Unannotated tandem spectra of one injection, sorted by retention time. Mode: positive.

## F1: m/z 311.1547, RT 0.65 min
m/e	180.088	136.062	120.081	213.125	238.128	197.128	311.158	130.065	181.103	86.058
RelativeIntensity	100.0	43.6	23.4	9.9	6.9	6.8	6.1	4.4	4.3	3.5

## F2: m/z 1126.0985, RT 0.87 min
m/e	188.071	205.097	922.013	146.059	206.099	189.073	923.017	144.080	132.080	159.090
RelativeIntensity	100.0	99.4	43.6	17.3	12.0	11.9	8.4	6.5	3.4	3.4

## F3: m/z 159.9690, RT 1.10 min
m/e	143.014	144.082	105.068	146.960	144.054	126.032	150.032	141.954	110.013	93.048
RelativeIntensity	100.0	43.1	20.1	12.1	10.9	9.1	9.1	8.9	8.6	8.3

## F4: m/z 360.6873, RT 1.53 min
m/e	333.055	360.682	156.077	289.161	110.073	317.060	116.070	139.089	299.094	166.063
RelativeIntensity	100.0	55.5	49.3	49.3	45.0	36.8	31.1	27.8	27.8	26.3

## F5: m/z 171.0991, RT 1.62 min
m/e	171.098	84.961	130.009	87.056	143.977	86.067	135.029	78.997	139.058	130.967
RelativeIntensity	100.0	12.0	12.0	9.9	8.7	8.4	8.4	7.8	7.8	6.6

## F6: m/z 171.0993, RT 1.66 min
m/e	171.101	130.005	86.062	84.958	154.071	102.972	152.072	114.093	124.992	167.058
RelativeIntensity	100.0	15.9	10.7	9.7	8.8	7.8	7.8	7.5	7.5	7.5

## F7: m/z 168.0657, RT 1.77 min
m/e	168.069	126.054	162.007	116.988	107.051	98.061	151.013	125.062	143.998	163.011
RelativeIntensity	100.0	70.8	17.0	16.2	11.3	9.7	9.3	8.9	8.9	8.9

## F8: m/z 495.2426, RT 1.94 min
m/e	259.116	230.114	260.119	492.762	130.086	136.076	155.079	127.083	259.067	133.059
RelativeIntensity	100.0	12.7	11.3	4.2	4.0	3.9	3.9	3.5	3.3	3.2

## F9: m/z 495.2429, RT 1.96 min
m/e	259.116	260.119	230.112	136.074	268.165	259.152	384.194	408.732	442.938	183.114
RelativeIntensity	100.0	28.5	16.9	10.9	7.6	7.4	5.3	4.7	4.6	4.5

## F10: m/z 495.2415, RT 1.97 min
m/e	259.116	230.111	127.087	260.118	155.080	213.084	262.908	371.178	138.059	267.111
RelativeIntensity	100.0	43.7	20.1	11.8	10.1	8.3	7.8	7.8	7.6	7.2

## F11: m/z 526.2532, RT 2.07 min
m/e	357.178	286.141	189.087	481.251	155.085	453.254	187.104	526.258	86.099	383.686
RelativeIntensity	100.0	98.0	75.4	46.4	45.6	43.1	39.9	36.7	35.1	35.1

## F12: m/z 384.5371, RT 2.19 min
m/e	244.165	110.072	363.179	84.044	155.087	196.062	86.096	167.082	120.082	84.083
RelativeIntensity	100.0	79.9	48.5	44.3	42.5	39.4	38.0	34.5	30.0	29.8

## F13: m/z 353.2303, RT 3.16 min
m/e	353.231	351.220	196.135	351.187	320.671	210.192	194.121	286.143	206.100	264.105
RelativeIntensity	100.0	19.0	15.4	6.4	6.1	6.0	5.8	5.8	5.5	5.3

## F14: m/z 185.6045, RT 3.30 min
m/e	174.097	165.091	163.117	115.028	162.998	125.974	160.011	146.060	127.981	162.006
RelativeIntensity	100.0	21.5	12.2	10.1	9.3	8.9	8.4	8.0	7.2	6.8

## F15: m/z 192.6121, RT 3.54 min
m/e	181.104	172.096	190.107	170.070	84.081	163.100	111.091	138.126	149.046	115.006
RelativeIntensity	100.0	12.6	8.8	8.6	7.4	7.4	6.7	6.7	6.7	6.5

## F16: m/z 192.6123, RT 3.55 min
m/e	181.104	190.113	172.101	172.084	138.053	139.087	153.031	170.057	93.033	146.966
RelativeIntensity	100.0	14.4	10.2	9.7	6.6	6.5	5.2	5.2	5.0	3.7

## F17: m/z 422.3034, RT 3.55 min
m/e	297.202	288.197	422.306	297.702	288.700	325.177	343.187	308.716	298.201	289.201
RelativeIntensity	100.0	69.2	49.2	28.5	28.5	16.7	10.4	7.2	6.7	5.6

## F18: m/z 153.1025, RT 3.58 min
m/e	153.100	110.061	106.077	99.056	84.080	127.038	98.068	134.059	111.062	97.029
RelativeIntensity	100.0	16.2	12.1	11.7	10.8	9.5	9.2	7.9	7.6	6.7

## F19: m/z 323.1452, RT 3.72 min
m/e	323.149	143.088	263.168	317.092	229.175	271.093	241.006	303.306	197.053	238.215
RelativeIntensity	100.0	9.3	8.6	7.0	6.7	6.5	6.2	6.2	6.0	6.0

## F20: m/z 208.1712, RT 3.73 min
m/e	208.171	155.077	193.084	204.122	152.949	186.988	184.995	156.946	162.007	199.063
RelativeIntensity	100.0	14.3	10.7	9.8	9.0	9.0	8.6	7.4	7.4	7.0

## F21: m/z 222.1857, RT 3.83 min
m/e	222.183	147.002	123.060	177.070	137.082	115.054	120.083	136.073	138.091	148.105
RelativeIntensity	100.0	11.2	10.2	10.2	9.5	9.1	8.4	8.4	7.7	7.4

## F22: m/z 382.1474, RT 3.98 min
m/e	335.142	213.037	382.147	319.050	283.108	251.960	248.080	140.057	147.067	193.084
RelativeIntensity	100.0	89.9	59.4	22.4	17.8	17.3	13.2	12.8	12.8	12.8

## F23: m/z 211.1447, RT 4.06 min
m/e	211.147	174.097	98.060	151.082	183.150	86.096	195.018	80.051	138.131	158.016
RelativeIntensity	100.0	10.0	9.3	8.9	8.2	6.1	5.8	5.6	5.1	5.1

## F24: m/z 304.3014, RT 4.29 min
m/e	304.304	91.053	212.238	302.303	137.070	136.075	207.008	222.960	262.185	228.982
RelativeIntensity	100.0	69.1	32.6	16.5	14.8	14.0	11.9	11.9	9.3	8.5

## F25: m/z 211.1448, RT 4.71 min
m/e	211.147	98.051	183.150	153.068	177.001	138.128	114.088	115.097	155.077	149.014
RelativeIntensity	100.0	11.4	7.6	6.7	6.7	6.5	5.1	4.7	4.7	4.5

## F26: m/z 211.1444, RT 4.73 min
m/e	98.060	86.096	119.016	183.152	185.166	188.023	129.066	154.072	197.023	130.916
RelativeIntensity	100.0	50.9	50.9	50.9	40.0	40.0	38.2	34.5	30.9	29.1

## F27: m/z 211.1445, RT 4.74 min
m/e	211.146	183.147	154.075	165.083	114.086	98.065	127.088	87.105	167.160	116.998
RelativeIntensity	100.0	23.5	12.6	8.4	8.1	7.3	7.0	6.7	5.3	4.7

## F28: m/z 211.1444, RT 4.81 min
m/e	211.146	183.147	98.060	185.164	114.094	168.065	129.935	141.100	165.998
RelativeIntensity	100.0	17.4	12.2	11.2	9.3	7.3	6.6	6.6	5.1

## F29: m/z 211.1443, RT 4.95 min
m/e	211.146	86.096	114.092	183.147	191.023	167.151	127.100	190.068	123.091	168.140
RelativeIntensity	100.0	17.6	10.5	8.6	6.6	6.2	5.7	5.4	5.0	5.0

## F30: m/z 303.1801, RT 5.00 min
m/e	303.181	301.140	237.096	221.103	155.022	153.004	222.108	124.993	171.010	285.173
RelativeIntensity	100.0	25.0	16.9	12.1	8.7	7.3	7.0	4.8	4.8	4.8

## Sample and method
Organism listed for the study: Homo sapiens
Mass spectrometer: maXis
This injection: strain: Prevotella amnii CRIS 21A-A; extract: SPE, 100% methanol elution; medium: reinforced clostridial medium; material: culture supernatant; setting: anaerobic; method: C18 reverse phase, positive ESI, maXis Impact HD
Title: HMP cultures full set
